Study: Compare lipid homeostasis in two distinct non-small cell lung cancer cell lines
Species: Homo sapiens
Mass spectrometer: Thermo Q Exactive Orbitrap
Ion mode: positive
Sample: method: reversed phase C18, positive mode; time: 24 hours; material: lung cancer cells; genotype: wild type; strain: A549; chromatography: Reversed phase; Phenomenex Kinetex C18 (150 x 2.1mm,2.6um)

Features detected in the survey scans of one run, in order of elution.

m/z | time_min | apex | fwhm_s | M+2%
756.6087 | 12.14 | 1.5e6 | 4 | -
840.5231 | 12.14 | 1.1e6 | 4 | -
1540.1409 | 12.14 | 9.3e5 | 6 | -
691.5361 | 12.14 | 8.4e5 | 4 | -
1057.9670 | 12.14 | 6.8e5 | 6 | -
816.5853 | 12.16 | 2.6e6 | 4 | -
1571.1672 | 12.16 | 1.3e6 | 6 | -
497.3807 | 12.16 | 4.1e5 | 5 | -
797.0789 | 12.17 | 1.1e6 | 3 | -
509.4559 | 12.17 | 6.6e5 | 5 | -
1011.9039 | 12.17 | 6.5e5 | 6 | -
703.6260 | 12.17 | 6.3e5 | 19 | -
338.3407 | 12.17 | 3.6e5 | 6 | -
1549.1858 | 12.18 | 3.4e6 | 6 | -
1562.2314 | 12.18 | 1.7e6 | 6 | 62
1594.1707 | 12.18 | 9.7e5 | 6 | -
1539.1377 | 12.18 | 8.2e5 | 5 | -
1526.1019 | 12.18 | 8.1e5 | 6 | -
476.4006 | 12.18 | 2.8e5 | 6 | -
893.5948 | 12.20 | 3.2e6 | 6 | 27
805.5966 | 12.20 | 2.5e6 | 5 | 76
859.6875 | 12.20 | 1.9e6 | 5 | -
824.5557 | 12.20 | 1.7e6 | 10 | 39
1493.1132 | 12.20 | 9.1e5 | 5 | -
1005.8554 | 12.20 | 8.0e5 | 16 | -
1529.1234 | 12.20 | 6.9e5 | 9 | -
703.5740 | 12.20 | 6.5e5 | 9 | -
412.7767 | 12.20 | 4.2e5 | 4 | -
511.3963 | 12.20 | 3.2e5 | 6 | -
1572.1898 | 12.21 | 3.1e6 | 5 | 73
845.6439 | 12.21 | 3.0e6 | 6 | 87
856.5810 | 12.21 | 2.9e6 | 6 | -
814.5354 | 12.21 | 2.8e6 | 6 | 28
1533.1518 | 12.21 | 2.8e6 | 3 | 34
848.6548 | 12.21 | 2.6e6 | 9 | -
849.6552 | 12.21 | 2.5e6 | 7 | -
1555.1330 | 12.21 | 2.2e6 | 8 | -
844.6324 | 12.21 | 2.0e6 | 6 | -
827.5664 | 12.21 | 1.7e6 | 6 | -
1536.1631 | 12.21 | 1.5e6 | 3 | -
